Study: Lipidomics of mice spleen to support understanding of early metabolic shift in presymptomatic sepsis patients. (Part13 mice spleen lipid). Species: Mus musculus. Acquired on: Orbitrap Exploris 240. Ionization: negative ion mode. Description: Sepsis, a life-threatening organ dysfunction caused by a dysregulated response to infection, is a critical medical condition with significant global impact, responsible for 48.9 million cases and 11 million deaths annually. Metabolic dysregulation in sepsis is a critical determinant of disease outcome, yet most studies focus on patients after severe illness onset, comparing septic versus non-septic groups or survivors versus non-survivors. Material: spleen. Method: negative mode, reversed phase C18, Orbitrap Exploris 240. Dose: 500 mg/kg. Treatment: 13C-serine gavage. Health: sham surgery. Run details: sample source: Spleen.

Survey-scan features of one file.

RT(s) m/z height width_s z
47 371.041 2.9e5 6 -
47 400.972 2.1e5 4 -
47 330.953 2.0e5 5 -
47 423.016 1.8e5 5 -
48 461.019 2.4e5 5 -
48 386.931 2.1e5 6 -
48 361.929 1.7e5 8 -
48 398.036 1.7e5 7 -
48 367.918 4.6e5 6 1
48 293.087 1.7e5 3 -
48 444.987 1.5e5 4 -
49 549.090 1.4e6 3 1
49 568.014 1.3e6 3 1
49 371.066 8.6e5 5 -
49 459.912 3.4e5 3 -
49 469.022 2.8e5 3 -
49 407.932 2.4e5 5 1
49 565.012 1.8e5 6 -
49 429.987 1.0e6 3 1
49 401.898 1.0e6 3 1
49 603.991 7.3e5 3 1
49 415.086 6.2e5 3 -
49 451.016 6.0e5 3 1
49 285.065 5.2e5 3 -
49 818.110 4.7e5 3 -
49 372.066 4.2e5 5 -
49 413.924 4.1e5 3 1
49 401.993 4.1e5 3 1
49 283.067 4.0e5 3 -
49 469.941 3.6e5 3 1
49 622.052 3.4e5 3 -
49 391.964 3.3e5 4 -
49 417.046 3.3e5 3 1
49 612.024 3.2e5 3 -
49 417.961 2.8e5 6 -
49 434.010 2.4e5 4 -
49 607.986 2.4e5 3 -
49 444.040 2.1e5 3 -
49 367.987 2.1e5 3 -
49 445.041 1.9e5 3 -
49 493.063 1.8e5 3 -
49 432.936 1.7e5 3 -
49 393.961 1.7e5 3 -
49 321.904 1.6e5 15 -
50 399.901 7.7e5 4 1
50 682.054 3.1e5 5 1
51 317.101 1.4e6 3 -
51 477.964 1.4e6 7 1
51 487.993 8.6e5 7 1
51 530.086 5.6e5 3 -
51 511.162 5.6e5 3 1
51 336.025 4.7e5 3 -
51 327.993 4.3e5 3 -
51 414.995 2.9e5 3 -
51 494.109 2.5e5 3 -
51 461.910 1.9e5 4 -
51 325.996 6.5e5 3 -
51 309.174 4.6e5 3 -
52 652.062 1.5e6 2 1
52 299.026 1.2e6 4 1
52 642.033 6.1e5 3 1
52 623.109 5.6e5 3 1
52 604.105 2.6e5 3 -
52 569.129 2.4e5 2 -
53 451.966 8.5e5 5 1
53 606.057 8.3e5 4 1
53 313.078 7.9e5 4 1
53 497.954 6.4e5 4 1
53 507.983 5.8e5 4 1
53 473.054 4.1e5 4 1
53 396.001 4.0e5 3 -
53 479.029 3.9e5 4 1
53 697.127 3.8e5 3 1
53 568.129 3.7e5 3 -
53 651.122 3.6e5 3 -
53 497.034 3.1e5 4 -
53 678.080 2.7e5 3 -
53 445.059 2.1e5 5 1
53 756.074 2.1e5 3 -
53 433.042 2.0e5 5 -
53 757.073 1.8e5 3 1
53 491.979 1.5e5 5 -
53 388.155 1.1e6 3 1
53 441.937 8.7e5 11 1
53 445.976 7.5e5 5 1
53 470.978 6.6e5 4 1
53 456.005 4.9e5 4 1
53 460.949 4.6e5 4 1
53 401.051 3.8e5 4 1
53 353.200 2.9e5 3 -
53 525.988 2.8e5 7 1
53 716.052 2.6e5 3 -
53 472.055 2.0e5 5 -
53 718.050 1.7e5 3 -
53 402.974 1.7e5 3 -
54 489.014 3.3e5 4 -
54 740.043 2.0e5 2 -
55 666.059 9.6e5 3 1
55 456.963 1.8e5 3 -
55 431.961 1.8e5 3 -
55 423.927 1.3e6 4 1
55 443.985 1.3e6 4 1
55 427.921 2.4e5 3 -
55 210.012 1.7e5 3 -
55 483.943 1.5e5 5 -
57 473.073 2.1e5 5 1
58 293.179 5.9e5 3 1
58 224.027 3.8e5 5 1
58 225.025 3.2e5 4 -
59 325.184 1.4e6 5 1
59 501.099 2.1e5 5 -
60 612.330 9.3e5 4 1
61 507.975 5.6e5 3 1
61 533.059 4.8e5 5 1
61 221.842 3.4e5 11 -
61 553.981 3.1e5 5 1
61 474.999 2.4e5 3 1
61 499.944 2.1e5 3 1
61 552.984 1.9e5 5 -
61 716.052 1.7e5 3 -
61 489.050 8.5e5 4 1
61 562.012 4.9e5 5 1
61 359.084 4.0e5 5 1
61 518.003 2.9e5 3 -
61 519.006 2.3e5 5 -
62 475.052 2.1e5 5 -
62 565.011 1.6e5 7 -
63 533.998 8.9e5 3 1
63 343.228 3.4e5 3 1
63 477.049 3.4e5 3 -
63 295.228 2.6e5 3 -
63 573.032 2.3e5 3 -
63 536.946 1.9e5 5 -
63 718.287 1.5e5 3 -
63 833.071 1.4e6 3 1
63 517.935 7.9e5 3 1
63 869.053 5.2e5 3 1
63 754.094 3.0e5 3 -
63 452.071 2.4e5 3 -
63 656.318 2.2e5 3 -
63 551.914 2.2e5 3 -
64 425.053 1.2e6 3 1
64 801.139 6.2e5 3 1
64 553.048 6.1e5 5 1
64 477.068 3.7e5 4 -
64 470.020 3.4e5 4 1
64 509.968 3.3e5 9 1
64 201.071 2.0e5 5 -
65 552.273 1.2e6 3 1
65 864.089 1.1e6 3 1
65 845.165 1.1e6 3 1
65 582.002 1.0e6 5 1
65 519.995 7.8e5 5 1
65 530.023 6.1e5 5 1
65 544.997 5.6e5 6 1
65 534.969 5.0e5 5 1
65 547.073 4.9e5 5 1
65 517.969 4.6e5 4 1
65 475.071 4.3e5 5 -
65 826.117 3.1e5 3 -
65 827.119 3.1e5 3 -
65 571.054 2.9e5 6 1
65 600.007 2.7e5 6 -
65 516.024 2.3e5 4 -
65 203.074 2.2e5 5 -
65 784.993 1.9e5 3 -
65 423.074 1.5e5 3 -
65 515.957 1.1e6 7 1
65 571.973 1.0e6 5 1
65 507.939 8.5e5 5 1
65 203.087 6.4e5 4 -
65 814.061 6.0e5 3 -
65 815.061 5.1e5 3 1
65 497.910 3.3e5 5 1
65 337.205 3.1e5 3 -
65 833.107 2.6e5 2 -
65 547.938 2.6e5 5 -
65 549.010 2.3e5 4 -
65 546.074 2.0e5 4 -
65 565.998 2.0e5 3 3
65 549.936 1.8e5 5 -
65 624.049 1.7e5 5 -
66 339.200 7.5e5 6 1
66 519.078 2.4e5 5 -
66 601.008 1.8e5 5 -
66 419.050 1.6e5 5 -
67 435.197 1.7e5 3 -
67 476.278 3.1e5 4 1
68 551.983 5.3e5 7 1
68 562.012 4.5e5 5 1
68 526.294 2.1e5 3 -
69 533.059 6.1e5 7 1
69 299.002 2.4e5 23 -
70 609.038 3.5e5 3 1
71 219.845 6.3e5 18 -
71 215.868 2.7e5 17 -
71 590.346 1.8e5 5 1
71 554.289 2.0e5 3 1
72 205.840 3.3e5 18 -
72 297.047 3.0e5 4 -
73 207.837 3.6e5 18 -
74 626.002 2.8e5 5 1
74 607.077 2.7e5 5 1
74 549.053 2.9e5 3 1
74 526.294 2.3e5 3 1
74 636.031 1.6e5 6 -
76 518.004 1.0e6 4 1
76 497.946 1.0e6 3 1
76 283.031 6.0e5 3 -
76 221.842 4.2e5 18 -
76 541.334 4.0e5 4 -
76 501.940 2.7e5 4 1
76 217.865 1.8e5 17 -
76 210.950 7.7e5 20 -
76 256.955 6.6e5 31 -
76 563.033 4.6e5 4 1
76 341.049 3.0e5 19 -
76 571.929 1.8e5 4 1
78 473.282 5.2e5 4 1
78 616.362 2.9e5 4 1
80 566.346 8.6e5 5 1
80 347.259 2.1e5 5 1
80 229.874 1.7e5 18 -
80 579.063 1.1e6 3 1
80 499.072 7.4e5 3 1
80 463.095 5.8e5 3 1
80 563.069 5.2e5 4 1
80 904.110 3.0e5 3 1
80 436.059 3.0e5 4 1
80 980.107 2.5e5 3 1
80 509.100 2.5e5 3 -
80 544.997 2.4e5 5 -
80 549.988 1.6e5 4 -
81 562.012 1.2e6 4 1
81 417.135 6.0e5 4 1
81 597.988 5.5e5 3 1
81 591.955 4.3e5 4 1
81 515.956 4.3e5 5 1
81 426.031 3.8e5 3 1
81 519.995 3.0e5 5 1
81 581.997 2.7e5 5 1
81 571.971 2.5e5 5 1
81 551.069 2.3e5 3 1
81 608.317 2.1e5 4 1
81 526.090 1.7e5 3 -
81 207.976 1.6e5 53 -
82 249.978 1.7e5 68 -
82 670.288 1.7e5 4 -
82 534.968 1.6e5 5 1
82 528.309 6.0e5 5 1
83 581.957 1.4e6 3 1
83 571.929 6.4e5 3 -
83 591.985 5.3e5 4 1
83 573.926 5.1e5 2 -
83 549.016 1.8e5 4 -
83 575.923 1.6e5 3 -
84 902.132 5.7e5 2 -
84 447.064 1.0e6 3 1
84 225.008 7.2e5 4 -
84 298.047 4.2e5 7 -
84 299.044 2.8e5 7 -
84 688.039 2.4e5 7 -
84 665.998 2.0e5 9 1
84 964.096 1.9e5 4 -
84 963.097 1.9e5 5 -
84 664.998 1.9e5 6 -
84 623.029 1.7e5 7 -
85 645.992 1.2e6 6 1
85 452.278 9.3e5 4 1
85 627.067 8.9e5 5 1
85 974.153 8.1e5 4 1
85 621.092 8.1e5 6 1
85 594.014 8.0e5 7 1
85 203.087 7.6e5 6 -
85 590.978 7.6e5 7 -
85 551.087 5.5e5 5 1
85 619.016 5.4e5 7 1
85 487.113 5.4e5 4 -
85 604.043 5.4e5 5 1
85 549.091 5.0e5 5 1
85 593.097 4.5e5 6 -
85 1439.273 4.3e5 3 1
85 674.025 4.1e5 5 1
85 620.093 3.1e5 5 -
85 533.118 2.7e5 3 -
85 1442.271 2.7e5 3 -
85 572.384 2.4e5 4 -
85 629.988 2.4e5 5 -
85 630.989 2.1e5 4 -
85 641.377 1.9e5 3 -
85 1035.133 1.9e5 5 1
85 1438.271 1.9e5 3 -
85 1010.132 1.8e5 4 -
85 703.348 1.6e5 4 -
86 225.025 1.4e6 4 -
86 241.056 1.3e6 4 -
86 497.092 1.1e6 4 1
86 656.020 8.6e5 6 1
86 581.060 6.5e5 3 -
86 590.041 6.1e5 4 1
86 499.070 6.0e5 3 -
86 507.121 5.5e5 4 1
86 445.084 4.1e5 2 -
86 488.113 2.8e5 3 -
86 419.050 2.4e5 3 -
86 203.074 2.4e5 5 -
86 983.127 2.3e5 3 -
86 567.350 2.1e5 5 -
86 201.071 1.9e5 6 -
86 541.100 1.8e5 3 -
86 433.102 1.8e5 7 -
86 645.073 5.7e5 7 -
86 583.985 4.6e5 7 1
86 544.038 4.4e5 4 1
86 526.090 3.1e5 3 -
86 663.997 2.9e5 7 -
86 1022.155 2.4e5 3 -
86 1037.132 2.2e5 4 -
86 595.096 2.2e5 5 -
86 561.040 2.1e5 5 -
86 631.986 1.9e5 6 1
86 1021.158 1.8e5 5 -
87 556.304 5.7e5 3 1
87 1011.133 2.2e5 4 -
87 640.016 2.1e5 5 -
88 623.955 8.2e5 7 1
88 621.957 6.7e5 7 1
88 608.988 6.6e5 7 1
88 646.073 2.6e5 7 1
89 485.338 7.6e5 4 1
90 678.978 7.0e5 3 1
90 478.294 6.4e5 4 1
90 677.981 1.5e5 3 -
91 426.103 1.4e6 3 1
91 462.080 8.8e5 3 1
91 581.958 8.4e5 4 1
91 591.987 4.9e5 3 1
91 447.064 4.1e5 4 1
91 225.008 3.9e5 3 -
91 221.025 3.5e5 31 -
91 493.242 3.2e5 30 -
91 466.074 2.4e5 3 -
91 417.207 2.1e5 3 -
91 430.097 1.6e5 3 -
91 563.033 1.0e6 5 1
91 637.053 3.7e5 4 1
91 655.977 2.3e5 4 1
91 647.946 1.6e5 3 1
92 571.929 2.9e5 6 1
93 609.059 4.0e5 3 1
93 627.981 3.4e5 5 1
93 653.086 1.7e5 6 1
93 638.011 1.6e5 4 1
93 493.070 1.6e5 4 1
93 229.874 1.5e5 30 -
94 663.958 4.5e5 4 1
94 449.043 3.1e5 5 1
94 521.083 2.1e5 5 1
94 371.066 2.0e5 4 1
95 655.062 1.0e6 4 1
95 673.987 5.9e5 4 1
95 684.015 2.7e5 4 1
95 502.136 2.3e5 7 1
97 436.283 7.0e5 4 1
97 215.868 2.9e5 30 -
99 219.175 3.4e5 5 1
99 681.096 2.1e5 4 1
99 700.021 1.7e5 5 1
100 655.976 2.0e5 7 1
100 638.054 1.5e5 7 -
101 683.057 1.2e6 3 1
101 567.088 8.1e5 3 1
101 691.953 6.8e5 3 1
101 701.982 4.1e5 3 1
101 521.082 2.6e5 3 1
101 695.948 2.3e5 3 1
101 683.921 1.9e5 4 1
101 681.924 1.6e5 4 1
102 462.299 2.9e5 4 1
103 637.053 3.1e5 7 -
103 547.092 1.7e5 4 1
103 645.948 1.6e5 7 1
103 533.041 2.1e5 4 1
104 217.866 2.1e5 29 -
105 232.764 1.7e5 39 -
107 596.009 1.2e6 9 1
107 219.845 6.8e5 30 -
107 207.837 3.9e5 30 -
107 256.955 6.8e5 31 -
107 606.038 4.6e5 9 1
107 255.822 1.9e5 29 -
108 502.027 1.2e6 4 1
108 481.969 1.1e6 5 1
108 210.950 8.0e5 31 -
108 445.078 6.1e5 4 1
108 541.981 3.2e5 4 1
108 341.049 3.1e5 30 -
108 440.027 2.9e5 4 1
108 516.079 2.4e5 4 -
108 506.050 2.4e5 4 1
